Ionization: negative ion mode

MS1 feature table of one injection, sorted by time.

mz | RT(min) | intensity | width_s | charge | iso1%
308.853 | 18.02 | 1.4e1 | 8 | - | -
839.532 | 18.02 | 1.3e1 | 5 | - | -
216.867 | 18.02 | 1.1e1 | 3 | - | -
687.636 | 18.03 | 3.4e1 | 3 | - | -
290.799 | 18.03 | 2.8e1 | 4 | - | -
544.691 | 18.03 | 1.6e1 | 4 | - | -
132.868 | 18.03 | 1.4e1 | 8 | - | -
162.933 | 18.04 | 1.9e1 | 5 | - | -
580.615 | 18.04 | 1.1e1 | 4 | - | -
379.782 | 18.05 | 3.7e1 | 6 | - | -
554.714 | 18.05 | 3.2e1 | 7 | - | -
129.883 | 18.05 | 1.9e1 | 7 | - | -
508.707 | 18.05 | 1.7e1 | 5 | - | -
905.477 | 18.05 | 1.4e1 | 5 | - | -
419.783 | 18.05 | 1.0e1 | 3 | - | -
918.500 | 18.05 | 7.1e0 | 4 | - | -
703.629 | 18.05 | 2.3e1 | 4 | - | -
599.698 | 18.05 | 2.2e1 | 8 | - | -
493.730 | 18.05 | 1.5e1 | 5 | - | -
845.516 | 18.05 | 1.3e1 | 2 | - | -
362.805 | 18.06 | 1.8e1 | 3 | - | -
609.669 | 18.07 | 3.5e1 | 7 | - | -
207.832 | 18.07 | 1.8e1 | 4 | - | -
435.723 | 18.08 | 3.2e1 | 6 | - | -
375.792 | 18.08 | 1.9e1 | 2 | - | -
116.930 | 18.09 | 2.4e1 | 7 | - | -
726.573 | 18.09 | 2.3e1 | 7 | - | -
172.872 | 18.09 | 2.1e1 | 5 | - | -
118.946 | 18.09 | 1.3e1 | 4 | - | -
833.514 | 18.09 | 9.1e0 | 4 | - | -
336.855 | 18.10 | 3.4e1 | 4 | - | -
101.943 | 18.10 | 1.4e1 | 4 | - | -
188.934 | 18.10 | 1.2e1 | 7 | - | -
743.574 | 18.10 | 8.1e0 | 5 | - | -
439.734 | 18.10 | 7.1e0 | 3 | - | -
480.724 | 18.10 | 2.2e1 | 3 | - | -
190.870 | 18.10 | 1.8e1 | 4 | - | -
454.781 | 18.10 | 1.1e1 | 4 | - | -
163.840 | 18.10 | 9.1e0 | 3 | - | -
219.870 | 18.11 | 1.7e1 | 7 | - | -
416.786 | 18.11 | 1.1e1 | 2 | - | -
767.559 | 18.11 | 9.1e0 | 4 | - | -
415.753 | 18.11 | 6.1e0 | 2 | - | -
297.828 | 18.12 | 1.3e1 | 5 | - | -
634.660 | 18.12 | 9.1e0 | 5 | - | -
749.550 | 18.12 | 9.1e0 | 3 | - | -
742.543 | 18.12 | 7.0e0 | 4 | - | -
523.721 | 18.13 | 1.3e1 | 4 | - | -
144.944 | 18.13 | 8.1e0 | 4 | - | -
650.645 | 18.14 | 1.8e1 | 3 | - | -
778.550 | 18.14 | 9.1e0 | 4 | - | -
253.838 | 18.15 | 1.3e1 | 3 | - | -
216.869 | 18.15 | 7.8e0 | 4 | - | -
129.937 | 18.15 | 7.1e0 | 5 | - | -
756.577 | 18.16 | 8.3e0 | 4 | - | -
732.654 | 18.16 | 6.1e0 | 4 | - | -
642.637 | 18.16 | 1.7e1 | 4 | - | -
531.685 | 18.16 | 9.1e0 | 4 | - | -
424.774 | 18.17 | 2.4e1 | 6 | - | -
420.784 | 18.17 | 2.3e1 | 5 | - | -
130.887 | 18.17 | 1.7e1 | 7 | - | -
260.863 | 18.17 | 1.4e1 | 5 | - | -
150.914 | 18.17 | 1.2e1 | 5 | - | -
290.794 | 18.17 | 1.1e1 | 6 | - | -
664.580 | 18.17 | 6.6e0 | 4 | - | -
103.922 | 18.18 | 2.1e1 | 5 | - | -
435.741 | 18.18 | 1.1e1 | 9 | - | -
101.945 | 18.18 | 8.7e0 | 4 | - | -
510.748 | 18.18 | 8.1e0 | 6 | - | -
152.897 | 18.19 | 3.1e1 | 12 | - | -
506.715 | 18.19 | 7.0e0 | 5 | - | -
533.709 | 18.20 | 7.1e0 | 8 | - | -
406.716 | 18.20 | 5.6e0 | 5 | - | -
489.716 | 18.20 | 5.1e0 | 5 | - | -
116.926 | 18.21 | 1.6e1 | 3 | - | -
206.969 | 18.21 | 1.1e1 | 4 | - | -
623.644 | 18.21 | 9.1e0 | 5 | - | -
162.979 | 18.21 | 9.1e0 | 5 | - | -
145.928 | 18.21 | 2.3e1 | 7 | - | -
305.855 | 18.21 | 1.6e1 | 6 | - | -
493.726 | 18.21 | 1.3e1 | 4 | - | -
726.599 | 18.21 | 1.1e1 | 3 | - | -
162.885 | 18.22 | 8.1e0 | 4 | - | -
118.996 | 18.22 | 6.1e0 | 4 | - | -
335.792 | 18.23 | 1.1e1 | 4 | - | -
114.946 | 18.23 | 3.0e0 | 4 | - | -
171.876 | 18.24 | 1.0e1 | 6 | - | -
679.614 | 18.24 | 6.7e0 | 4 | - | -
379.784 | 18.25 | 1.5e1 | 3 | - | -
699.638 | 18.25 | 8.6e0 | 4 | - | -
261.862 | 18.26 | 8.1e0 | 4 | - | -
178.975 | 18.26 | 6.1e0 | 5 | - | -
158.890 | 18.27 | 3.0e0 | 3 | - | -
116.929 | 18.27 | 1.5e1 | 3 | - | -
379.792 | 18.27 | 1.5e1 | 4 | - | -
593.658 | 18.27 | 4.1e0 | 4 | - | -
118.993 | 18.28 | 9.1e0 | 11 | - | -
498.750 | 18.28 | 8.1e0 | 4 | - | -
115.917 | 18.28 | 6.1e0 | 5 | - | -
183.012 | 18.29 | 1.8e1 | 3 | - | -
